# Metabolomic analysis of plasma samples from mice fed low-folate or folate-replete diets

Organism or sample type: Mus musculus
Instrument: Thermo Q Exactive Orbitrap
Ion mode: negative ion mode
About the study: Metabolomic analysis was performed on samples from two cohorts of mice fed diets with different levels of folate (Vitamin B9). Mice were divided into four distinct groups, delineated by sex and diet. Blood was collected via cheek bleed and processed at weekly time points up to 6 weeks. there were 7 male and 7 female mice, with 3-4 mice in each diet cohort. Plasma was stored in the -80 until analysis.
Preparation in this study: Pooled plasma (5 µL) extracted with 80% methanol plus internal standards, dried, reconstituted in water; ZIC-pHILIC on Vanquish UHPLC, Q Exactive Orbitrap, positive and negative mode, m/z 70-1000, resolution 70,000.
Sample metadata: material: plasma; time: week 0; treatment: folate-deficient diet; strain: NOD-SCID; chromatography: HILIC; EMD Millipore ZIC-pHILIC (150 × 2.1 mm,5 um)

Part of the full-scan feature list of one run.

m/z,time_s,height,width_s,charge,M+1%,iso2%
227.998,154,1.3e5,7,-,-,-
182.082,154,1.1e5,29,-,-,-
161.082,154,9.6e4,19,-,-,-
93.001,154,4.6e4,14,-,-,-
171.012,155,1.5e5,12,-,-,-
92.022,155,8.5e4,12,-,-,-
180.034,155,5.5e4,8,-,-,-
402.102,155,5.4e4,16,-,-,-
253.145,155,5.3e4,18,-,-,-
253.051,156,4.1e5,14,1,18,-
321.044,156,1.9e5,9,-,-,-
191.093,156,1.1e5,34,-,-,-
540.366,156,6.8e4,9,-,-,-
314.198,156,6.1e4,13,-,-,-
344.245,156,6.0e4,15,-,-,-
167.002,156,5.9e4,7,-,-,-
329.234,156,5.4e4,11,-,-,-
271.155,156,5.1e4,13,-,-,-
344.208,156,4.6e4,15,-,-,-
200.139,156,4.3e4,15,-,-,-
514.285,157,5.4e5,9,1,29,-
165.056,157,3.7e5,20,-,-,-
242.177,157,3.6e5,9,1,15,-
193.070,157,1.3e5,23,-,-,-
385.235,157,6.2e4,11,-,-,-
147.045,157,6.1e4,28,-,-,-
270.171,157,5.8e4,9,-,-,-
269.680,157,5.3e4,16,-,-,-
224.093,157,5.1e4,18,-,-,-
125.061,157,5.0e4,42,-,-,-
254.140,157,4.9e4,19,-,-,-
125.900,159,1.5e5,6,-,-,-
212.003,159,1.1e5,9,-,-,-
159.086,159,5.5e4,26,-,-,-
161.987,159,5.3e4,6,-,-,-
375.203,159,4.6e4,26,-,-,-
286.130,159,4.3e4,14,-,-,-
249.023,160,5.4e5,11,1,13,-
131.072,160,2.5e5,29,-,-,-
202.018,160,9.2e4,12,-,-,-
277.112,160,5.8e4,16,-,-,-
149.025,160,5.6e4,14,-,-,-
188.130,160,5.4e4,25,-,-,-
202.134,160,4.5e4,16,-,-,-
127.040,160,4.3e4,103,-,-,-
253.018,162,2.5e5,12,-,-,-
148.041,162,4.8e4,9,-,-,-
466.308,162,4.6e4,15,-,-,-
272.884,162,4.5e4,12,-,-,-
171.114,163,4.2e5,16,1,10,-
213.044,163,8.1e4,14,-,-,-
181.992,163,6.7e4,9,-,-,-
271.130,163,4.6e4,54,-,-,-
261.088,163,4.5e4,28,-,-,-
277.076,163,4.5e4,32,-,-,-
153.104,164,2.2e5,15,-,-,-
273.065,164,1.5e5,14,-,-,-
98.025,164,1.3e5,25,-,-,-
200.122,164,5.7e4,9,-,-,-
94.982,166,6.3e4,48,-,-,-
130.088,167,1.7e5,37,-,-,-
220.065,167,8.9e4,20,-,-,-
291.001,167,6.6e4,8,-,-,-
90.954,167,6.0e4,21,-,-,-
230.997,167,5.4e4,8,-,-,-
200.139,167,5.1e4,9,-,-,-
175.983,167,4.4e4,6,-,-,-
247.028,168,2.5e5,8,-,-,-
200.121,168,6.7e4,22,-,-,-
310.094,168,5.9e4,12,-,-,-
213.976,169,1.3e5,13,-,-,-
168.067,169,6.0e4,14,-,-,-
232.156,169,4.9e4,20,-,-,-
296.109,169,4.4e4,22,-,-,-
235.122,169,4.3e4,15,-,-,-
337.039,171,9.6e4,30,-,-,-
527.354,171,4.9e4,21,-,-,-
201.125,173,9.0e4,21,-,-,-
81.046,173,6.7e4,48,-,-,-
283.167,173,4.6e4,13,-,-,-
132.057,173,4.4e4,13,-,-,-
189.986,174,2.2e5,9,-,-,-
230.104,175,2.5e5,37,-,-,-
79.957,175,1.6e5,12,-,-,-
125.900,175,1.5e5,19,-,-,-
249.088,175,1.2e5,26,-,-,-
187.111,175,1.0e5,6,-,-,-
154.124,176,1.0e5,37,-,-,-
133.087,176,6.2e4,40,-,-,-
178.966,176,4.9e4,8,-,-,-
251.104,177,6.8e4,34,-,-,-
325.094,177,5.1e4,33,-,-,-
137.036,177,4.9e4,22,-,-,-
263.173,177,4.4e4,15,-,-,-
279.996,178,2.9e5,9,-,-,-
214.085,178,9.6e4,10,-,-,-
295.140,178,8.3e4,15,-,-,-
400.199,178,7.8e4,13,-,-,-
194.050,178,5.7e4,19,-,-,-
210.078,178,4.4e4,33,-,-,-
429.177,180,2.0e5,10,1,19,-
156.067,180,1.9e5,23,-,-,-
113.036,180,7.3e4,10,-,-,-
171.122,180,6.3e4,16,-,-,-
255.161,180,4.6e4,37,-,-,-
270.669,180,4.5e4,10,-,-,-
186.107,181,5.4e5,7,-,-,-
121.041,181,3.4e5,10,-,-,-
98.949,181,1.5e5,6,-,-,-
227.104,181,1.3e5,34,-,-,-
179.055,181,1.1e5,16,-,-,-
134.061,181,9.0e4,17,-,-,-
142.051,181,6.1e4,29,-,-,-
255.135,181,4.9e4,41,-,-,-
441.242,181,4.6e4,8,-,-,-
274.130,182,1.7e5,31,-,-,-
183.034,182,1.3e5,13,-,-,-
398.076,182,8.6e4,13,-,-,-
241.083,182,7.3e4,14,-,-,-
159.012,182,6.5e4,7,-,-,-
218.013,182,6.3e4,12,-,-,-
319.132,182,5.9e4,64,-,-,-
221.103,182,5.3e4,38,-,-,-
269.151,182,4.3e4,43,-,-,-
249.008,183,4.7e5,10,1,12,-
171.067,183,1.5e5,33,-,-,-
224.060,183,8.5e4,9,-,-,-
137.061,183,6.5e4,13,-,-,-
252.082,183,5.2e4,13,-,-,-
148.044,183,4.5e4,16,-,-,-
247.138,184,2.5e5,23,-,-,-
372.204,184,1.9e5,64,-,-,-
125.900,184,1.6e5,15,-,-,-
194.906,184,1.6e5,59,-,-,-
157.051,184,8.7e4,49,-,-,-
428.205,184,7.7e4,10,-,-,-
286.040,184,7.2e4,13,-,-,-
149.028,184,7.0e4,15,-,-,-
165.078,184,4.8e4,15,-,-,-
310.130,184,4.6e4,7,-,-,-
276.146,185,5.4e5,27,-,-,-
186.105,185,5.0e5,13,-,-,-
200.093,185,4.0e5,17,-,-,-
212.093,185,2.9e5,24,1,13,-
188.036,185,2.2e5,14,1,15,-
186.102,185,2.0e5,29,-,-,-
188.093,185,1.1e5,28,-,-,-
186.099,185,1.1e5,16,-,-,-
123.082,185,6.5e4,23,-,-,-
257.104,185,6.5e4,42,-,-,-
275.104,185,5.0e4,15,-,-,-
365.175,185,4.9e4,6,-,-,-
198.069,185,4.7e4,13,-,-,-
186.122,187,4.4e5,14,-,-,-
417.120,187,3.9e5,24,1,24,-
144.046,187,1.9e5,16,-,-,-
248.088,187,1.7e5,29,-,-,-
294.112,187,1.7e5,42,-,-,-
157.099,187,1.4e5,12,-,-,-
186.183,187,1.2e5,9,-,-,-
197.082,187,6.6e4,23,-,-,-
296.109,187,5.6e4,14,-,-,-
284.013,187,4.8e4,20,-,-,-
144.111,187,4.4e4,35,-,-,-
512.335,188,2.7e5,20,-,-,-
189.122,188,6.4e4,26,-,-,-
264.985,188,5.9e4,12,-,-,-
213.044,188,5.8e4,12,-,-,-
428.087,188,5.4e4,13,-,-,-
195.906,188,4.8e4,22,-,-,-
397.140,188,4.6e4,21,-,-,-
971.714,188,4.3e4,16,-,-,-
255.664,189,2.3e5,21,2,34,-
250.086,189,1.5e5,15,-,-,-
396.221,189,9.9e4,27,-,-,-
250.145,189,6.6e4,47,-,-,-
442.102,189,6.4e4,29,-,-,-
139.088,189,5.6e4,13,-,-,-
215.093,190,1.5e5,26,-,-,-
484.303,190,1.4e5,54,1,30,-
126.101,190,1.3e5,23,-,-,-
186.085,190,1.0e5,21,-,-,-
272.884,190,6.8e4,46,-,-,-
192.606,190,6.1e4,22,-,-,-
201.097,190,5.6e4,16,-,-,-
373.207,190,4.6e4,17,-,-,-
139.007,191,4.5e5,60,-,-,-
263.060,191,2.5e5,16,1,24,-
259.119,191,2.2e5,22,-,-,-
386.219,191,2.0e5,17,1,22,-
513.338,191,9.1e4,16,-,-,-
242.104,191,8.8e4,40,-,-,-
241.648,191,8.4e4,30,2,31,-
279.124,191,6.0e4,17,-,-,-
164.035,191,5.4e4,17,-,-,-
170.997,192,3.9e5,63,-,-,-
151.052,192,2.8e5,12,-,-,-
203.998,192,1.5e5,14,-,-,-
187.114,192,7.3e4,12,-,-,-
277.149,192,6.4e4,23,-,-,-
